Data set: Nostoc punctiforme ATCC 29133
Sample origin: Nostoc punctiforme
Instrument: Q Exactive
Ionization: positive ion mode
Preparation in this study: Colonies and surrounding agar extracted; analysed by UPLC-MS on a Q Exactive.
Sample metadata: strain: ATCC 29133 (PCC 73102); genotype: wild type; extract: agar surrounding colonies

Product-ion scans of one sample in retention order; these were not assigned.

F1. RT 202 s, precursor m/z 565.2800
**dominant (above 50% of base peak)** 485.3565
**major (15-50%)** 164.9197 284.8680 306.8501 472.7700 486.3614
**minor (4-15%)** 80.9481 102.0914 318.8458 420.7859 428.8087 430.7897 454.7635 490.7788

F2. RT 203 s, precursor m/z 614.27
**dominant (above 50% of base peak)** 485.3567
**major (15-50%)** 486.3600
**minor (4-15%)** 80.9482 102.0914 164.9202 474.8820 487.3616

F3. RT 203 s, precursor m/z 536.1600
**dominant (above 50% of base peak)** 318.8439 398.8015
**major (15-50%)** 167.0550 299.0605 300.8336 338.9651 416.8123 420.7831 450.7892
**minor (4-15%)** 80.9482 164.9195 320.9541 415.0374 432.7841

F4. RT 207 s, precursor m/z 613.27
**dominant (above 50% of base peak)** 485.3560
**major (15-50%)** 145.0492 398.8013 486.3606
**minor (4-15%)** 80.9482 102.0915 127.0387 164.9193 284.8692 306.8486 318.8453 420.7846 442.7660 474.8831

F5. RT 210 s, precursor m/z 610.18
**dominant (above 50% of base peak)** 398.8004
**major (15-50%)** 80.9482 239.0938 355.0690 416.8088 450.7901
**minor (4-15%)** 91.0573 299.0591 300.8351 318.8424 356.0696 414.7822 420.7851 466.7592

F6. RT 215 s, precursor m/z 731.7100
**dominant (above 50% of base peak)** 420.7828
**major (15-50%)** 92.0391
**minor (4-15%)** 77.8866 82.9005 226.1549 232.0736 281.7098 404.8159 440.2702 462.1478 490.7764 552.7225 570.7363 638.2638

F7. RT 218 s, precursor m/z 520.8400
**dominant (above 50% of base peak)** 299.0607 318.8435 420.7832
**major (15-50%)** 80.9481 164.9203 167.0548 300.0625 300.8331 301.0578 344.9757 428.8029 450.7874 474.8064 485.3553

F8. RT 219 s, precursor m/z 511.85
**dominant (above 50% of base peak)** 306.8495 452.8128 470.8232
**major (15-50%)** 80.9481 164.9203 296.8623 318.8448 333.8096 334.8165 392.8463 442.7639 450.8178 471.8247 472.8084

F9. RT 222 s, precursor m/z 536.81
**dominant (above 50% of base peak)** 299.0601
**major (15-50%)** 167.0546 300.0605 415.0355
**minor (4-15%)** 80.9483 149.0446 239.0948 300.8340 301.0594 318.8434 344.9768 416.0362 428.8572 474.7956

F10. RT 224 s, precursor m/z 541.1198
**dominant (above 50% of base peak)** 541.1178
**major (15-50%)** 430.8445 446.8616 472.8280 494.7934
**minor (4-15%)** 160.0966 364.9455 426.8933 428.8528 429.8529 447.8593 448.8589 458.8020 467.8012

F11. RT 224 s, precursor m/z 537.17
**dominant (above 50% of base peak)** 299.0603
**major (15-50%)** 167.0547 300.0611 301.0576 415.0355 428.8505 446.8622
**minor (4-15%)** 80.9481 91.0575 239.0941 344.9751 359.0263 464.8717 474.7982

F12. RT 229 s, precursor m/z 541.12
**dominant (above 50% of base peak)** 541.1173
**major (15-50%)** 386.8529 428.8507 429.8506 446.8623 448.8564 472.8338
**minor (4-15%)** 80.9483 364.9495 426.8916 430.8473 454.8141 466.8168 494.7935

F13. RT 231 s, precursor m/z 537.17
**dominant (above 50% of base peak)** 299.0606 428.8515 446.8626
**major (15-50%)** 167.0546 300.0598 301.0582 415.0356
**minor (4-15%)** 91.0578 92.0395 344.9753 359.0281 464.8706 468.8015 474.7971

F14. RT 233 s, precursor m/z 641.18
**dominant (above 50% of base peak)** 326.0742 398.0955 416.1060
**major (15-50%)** 263.0582 551.1417 641.1746
**minor (4-15%)** 97.0287 127.0387 145.0495 335.0769 399.0983 479.1200 551.6444 569.1575

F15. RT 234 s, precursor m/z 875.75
**dominant (above 50% of base peak)** 326.0743 479.1214 632.1671
**major (15-50%)** 145.0492 416.1065 525.1117 569.1549 569.6542 632.6719 722.2001 722.7050 785.2141 785.7119 875.7486

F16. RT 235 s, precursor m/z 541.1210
**dominant (above 50% of base peak)** 541.1200
**major (15-50%)** 81.0341 97.0285 152.0564
**minor (4-15%)** 85.0289 87.0445 112.0507 136.0614 160.0853 160.0966 282.9792 300.9886 398.9247 428.8497

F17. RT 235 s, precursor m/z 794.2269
**dominant (above 50% of base peak)** 127.0386 145.0490 326.0738 398.0949 416.1057 479.1220 551.1420 569.1514 794.2213
**major (15-50%)** 307.1002 551.6424 569.6534 641.1750 704.6913

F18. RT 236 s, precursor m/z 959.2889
**dominant (above 50% of base peak)** 959.2807
**major (15-50%)** 92.0470
**minor (4-15%)** 85.0287 127.0387 145.0481 155.8651 186.2207 204.8380 279.2065 306.8242 349.0689 447.4201 509.1455 768.2902

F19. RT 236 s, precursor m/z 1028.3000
**dominant (above 50% of base peak)** 326.0744 479.1216 632.1680 1028.2974
**major (15-50%)** 569.1526 632.6698 722.1997 722.7003 785.2079 785.7156 847.2269 875.2451 875.7518 876.2534

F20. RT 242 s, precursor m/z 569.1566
**dominant (above 50% of base peak)** 326.0743
**major (15-50%)** 327.0768 416.1049 430.8488 479.1225 506.8177
**minor (4-15%)** 127.0387 254.0535 263.0592 428.8515 448.8587 524.7852 524.8600 552.7902

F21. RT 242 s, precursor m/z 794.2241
**dominant (above 50% of base peak)** 326.0742 398.0952 479.1226 551.1407 569.1545 569.6524 794.2195
**major (15-50%)** 145.0495 416.1064 551.6447 704.1914 704.6895 722.1978
**minor (4-15%)** 127.0387

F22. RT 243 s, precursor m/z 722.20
**dominant (above 50% of base peak)** 326.0739
**major (15-50%)** 416.1046 479.1188
**minor (4-15%)** 127.0385 354.0532 398.0984 569.1523 569.6545 620.7333 632.1638 632.6682 648.7263 685.1487 686.7147

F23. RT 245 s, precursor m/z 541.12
**dominant (above 50% of base peak)** 428.8490 541.1187
**major (15-50%)** 92.0390 430.8461 446.8651 447.8642 448.8578
**minor (4-15%)** 151.9110 175.9824 429.8509 432.8485 449.8544 466.8153 472.8300

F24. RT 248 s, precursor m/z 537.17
**dominant (above 50% of base peak)** 299.0607 428.8521 446.8621
**major (15-50%)** 167.0554 300.0599 415.0359 464.8723 495.7989
**minor (4-15%)** 92.0396 301.0594 410.8386 416.0359 467.8029 485.8151

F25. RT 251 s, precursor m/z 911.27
**dominant (above 50% of base peak)** 911.2678
**major (15-50%)** 830.2454
**minor (4-15%)** 425.1094 506.1373 587.1639 668.1917 668.6905 749.2138 749.7178 830.7415 831.2412
**trace (below 4%)** 436.1343 439.0015 587.6635

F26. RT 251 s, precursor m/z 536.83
**dominant (above 50% of base peak)** 299.0605
**major (15-50%)** 167.0550 300.0603 428.8540 446.8603 467.8026
**minor (4-15%)** 92.0390 301.0581 344.9741 415.0339 416.0358 468.8016 485.8123 495.7973

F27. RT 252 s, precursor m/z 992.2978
**dominant (above 50% of base peak)** 992.2933
**minor (4-15%)** 506.1332 587.1642 668.1888 749.7209 830.7391 911.2661 911.7698 912.2699 930.2325 930.7371 931.2418 945.1929 950.7743

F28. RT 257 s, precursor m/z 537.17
**dominant (above 50% of base peak)** 299.0603 428.8511 446.8619
**major (15-50%)** 167.0550 300.0607 415.0355 464.8747 495.7951
**minor (4-15%)** 91.0576 107.9674 301.0576 410.8411 446.8069 485.8117

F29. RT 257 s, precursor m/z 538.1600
**dominant (above 50% of base peak)** 299.0606 428.8517 446.8622
**major (15-50%)** 167.0550 300.0607 301.0585 429.8516 447.8607 464.8736
**minor (4-15%)** 410.8407 452.8251 467.8016 485.8104 495.7993

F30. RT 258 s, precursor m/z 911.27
**dominant (above 50% of base peak)** 911.2660
**major (15-50%)** 587.6669 668.1891 749.2105 830.2366 830.7428
**minor (4-15%)** 506.1336 587.1636 668.6958 749.7211 775.2021 820.6442 831.2381
**trace (below 4%)** 750.2180

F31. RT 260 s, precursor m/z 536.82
**dominant (above 50% of base peak)** 299.0607
**major (15-50%)** 167.0552 300.0609 415.0338 428.8527 446.8627 467.7998 485.8113 495.7956
**minor (4-15%)** 91.0576 239.0935 344.9756 359.0271 416.0356

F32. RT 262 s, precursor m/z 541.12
**dominant (above 50% of base peak)** 428.8516 429.8536 430.8496 541.1190
**major (15-50%)** 446.8626 447.8617 448.8602 454.8246
**minor (4-15%)** 370.8780 431.8484 432.8478 452.8294 461.8300 466.8174

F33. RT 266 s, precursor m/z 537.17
**dominant (above 50% of base peak)** 299.0599 428.8509 446.8618
**major (15-50%)** 167.0546 300.0617 415.0346 464.8744 485.8078 495.7964
**minor (4-15%)** 107.9667 282.9039 301.0573 410.8403 467.8007

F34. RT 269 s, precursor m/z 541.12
**dominant (above 50% of base peak)** 428.8493 541.1197
**major (15-50%)** 429.8502 430.8511 446.8631 447.8606 448.8622 452.8279 464.8733
**minor (4-15%)** 92.0397 458.8062 466.8150 468.8176 472.8360

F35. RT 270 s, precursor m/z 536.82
**dominant (above 50% of base peak)** 299.0601
**major (15-50%)** 167.0548 300.0612 415.0349 428.8525 446.8615 467.8030 485.8105 495.7950
**minor (4-15%)** 91.0577 223.0636 301.0594 359.0285 513.8074

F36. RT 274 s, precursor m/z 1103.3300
**dominant (above 50% of base peak)** 1103.3203
**minor (4-15%)** 326.0736 363.8492 480.1238 487.5164 556.3263 569.6542 656.9981 863.1999 876.2489 1101.3218

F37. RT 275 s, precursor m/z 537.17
**dominant (above 50% of base peak)** 299.0602 428.8522 446.8624
**major (15-50%)** 167.0550 300.0607 415.0351 464.8722
**minor (4-15%)** 282.9028 301.0594 410.8390 451.8661 467.8028 485.8138 495.7964

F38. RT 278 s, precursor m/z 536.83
**dominant (above 50% of base peak)** 299.0605
**major (15-50%)** 167.0546 300.0609 415.0359 428.8535 446.8620 467.8029 485.8105 495.7967
**minor (4-15%)** 107.9664 239.0939 344.9740 359.0259 513.8091

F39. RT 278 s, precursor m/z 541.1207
**dominant (above 50% of base peak)** 428.8508 446.8627 541.1190
**major (15-50%)** 81.0339 429.8497 430.8463 447.8614 448.8571 466.8191
**minor (4-15%)** 431.8426 432.8434 452.8272 454.8214 464.8729

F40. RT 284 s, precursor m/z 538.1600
**dominant (above 50% of base peak)** 428.8510 446.8622
**major (15-50%)** 167.0544 299.0597 300.0614 429.8513 447.8621 464.8763
**minor (4-15%)** 92.0464 107.9667 301.0585 368.8864 410.8409 495.7975

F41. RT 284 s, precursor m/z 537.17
**dominant (above 50% of base peak)** 299.0602 428.8508 446.8620
**major (15-50%)** 167.0547 300.0606 415.0340 464.8715 485.8105 495.7972
**minor (4-15%)** 107.9667 239.0938 301.0577 410.8411 467.8014

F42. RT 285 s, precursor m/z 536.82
**dominant (above 50% of base peak)** 299.0599
**major (15-50%)** 167.0545 300.0603 415.0355 428.8525 446.8646 467.8038 485.8123 495.7981
**minor (4-15%)** 91.0574 239.0936 301.0584 344.9750 496.7972

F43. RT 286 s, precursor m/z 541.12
**dominant (above 50% of base peak)** 428.8496 430.8499 446.8611 541.1198
**major (15-50%)** 429.8490 447.8637 448.8569
**minor (4-15%)** 107.9668 232.9269 431.8471 452.8241 465.8749 466.8173 500.8478

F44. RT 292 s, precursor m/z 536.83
**dominant (above 50% of base peak)** 299.0606
**major (15-50%)** 167.0550 300.0604 301.0583 415.0349 428.8525 446.8616 467.8020 485.8120 495.7968
**minor (4-15%)** 107.9666 239.0944 359.0272 496.8025

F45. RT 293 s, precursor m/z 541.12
**dominant (above 50% of base peak)** 428.8508 541.1176
**major (15-50%)** 429.8516 430.8484 446.8666 447.8642 448.8612
**minor (4-15%)** 232.9263 452.8186 454.8147 466.8143 476.8067 496.8096 500.8458

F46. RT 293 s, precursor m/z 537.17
**dominant (above 50% of base peak)** 299.0603 428.8507 446.8619
**major (15-50%)** 167.0550 300.0618 301.0582 415.0339 464.8725 467.8025 495.7939
**minor (4-15%)** 107.9668 410.8405 485.8104 513.8036

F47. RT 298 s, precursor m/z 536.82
**dominant (above 50% of base peak)** 299.0603
**major (15-50%)** 91.0576 167.0544 300.0615 415.0356 428.8530 446.8622 467.8017 485.8130 495.7963
**minor (4-15%)** 107.9667 301.0579 359.0267 477.7876

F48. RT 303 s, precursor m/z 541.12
**dominant (above 50% of base peak)** 428.8527 448.8572 541.1191
**major (15-50%)** 92.0463 429.8535 430.8473 446.8640 447.8624 452.8235 466.8170
**minor (4-15%)** 410.8410 431.8498 467.8073 476.8055

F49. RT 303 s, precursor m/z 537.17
**dominant (above 50% of base peak)** 299.0605 428.8514 446.8617
**major (15-50%)** 167.0548 300.0620 464.8723 467.7986 485.8159 495.7953
**minor (4-15%)** 107.9666 282.9040 301.0571 368.8845 410.8397

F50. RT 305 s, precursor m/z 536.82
**dominant (above 50% of base peak)** 299.0605
**major (15-50%)** 167.0550 300.0609 301.0578 415.0341 428.8530 446.8637 467.8004 485.8113 495.7975
**minor (4-15%)** 107.9668 223.0625 359.0274 416.0361

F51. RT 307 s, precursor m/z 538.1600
**dominant (above 50% of base peak)** 428.8513 446.8614
**major (15-50%)** 299.0608 300.0604 429.8502 447.8618 464.8740
**minor (4-15%)** 107.9668 167.0545 282.9037 301.0585 410.8408 485.8103 495.7970

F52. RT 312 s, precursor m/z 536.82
**dominant (above 50% of base peak)** 299.0605
**major (15-50%)** 167.0545 300.0620 428.8494 446.8649 467.8035 485.8088 495.7964
**minor (4-15%)** 107.9669 239.0942 301.0587 359.0256 415.0360 513.8104

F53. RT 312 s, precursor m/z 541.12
**dominant (above 50% of base peak)** 428.8518 446.8617 541.1165
**major (15-50%)** 429.8531 430.8482 448.8575 466.8205
**minor (4-15%)** 92.0463 107.9672 282.9049 410.8398 447.8658 452.8253 468.8216

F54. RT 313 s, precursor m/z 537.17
**dominant (above 50% of base peak)** 299.0598 428.8512 446.8621
**major (15-50%)** 167.0547 300.0601 464.8734 467.7976 495.7970
**minor (4-15%)** 107.9666 282.9024 359.0262 410.8404 415.0342 485.8108

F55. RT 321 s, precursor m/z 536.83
**dominant (above 50% of base peak)** 299.0604
**major (15-50%)** 167.0548 300.0617 415.0359 428.8536 446.8631 467.8000 477.7880 485.8127 495.7952
**minor (4-15%)** 107.9668 344.9743 359.0273 416.0357

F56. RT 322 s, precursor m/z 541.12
**dominant (above 50% of base peak)** 428.8522 430.8490 446.8633 541.1175
**major (15-50%)** 429.8502 447.8612 448.8628
**minor (4-15%)** 410.8407 431.8470 432.8464 452.8245 458.8022 464.8002 466.8205

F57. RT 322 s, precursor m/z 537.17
**dominant (above 50% of base peak)** 299.0603 428.8513 446.8619
**major (15-50%)** 167.0548 300.0602 464.8737 467.8025 485.8078 495.7974
**minor (4-15%)** 107.9670 282.9048 301.0582 410.8397 415.0353

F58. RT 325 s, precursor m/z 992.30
**dominant (above 50% of base peak)** 992.2864
**minor (4-15%)** 138.0807 138.1437 217.0738 296.0599 316.9682 471.7557 506.1385 901.5826 911.2585

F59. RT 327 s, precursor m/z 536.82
**dominant (above 50% of base peak)** 299.0606
**major (15-50%)** 167.0545 300.0597 415.0336 428.8516 446.8619 467.7989 485.8116 495.7976
**minor (4-15%)** 107.9667 301.0582 359.0279 466.8150 477.7807

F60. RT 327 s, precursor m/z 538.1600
**dominant (above 50% of base peak)** 428.8517 446.8623
**major (15-50%)** 299.0607 429.8512 447.8648
**minor (4-15%)** 107.9665 167.0553 282.9029 300.0616 452.8240 464.8740 467.8028 485.8108 495.7958
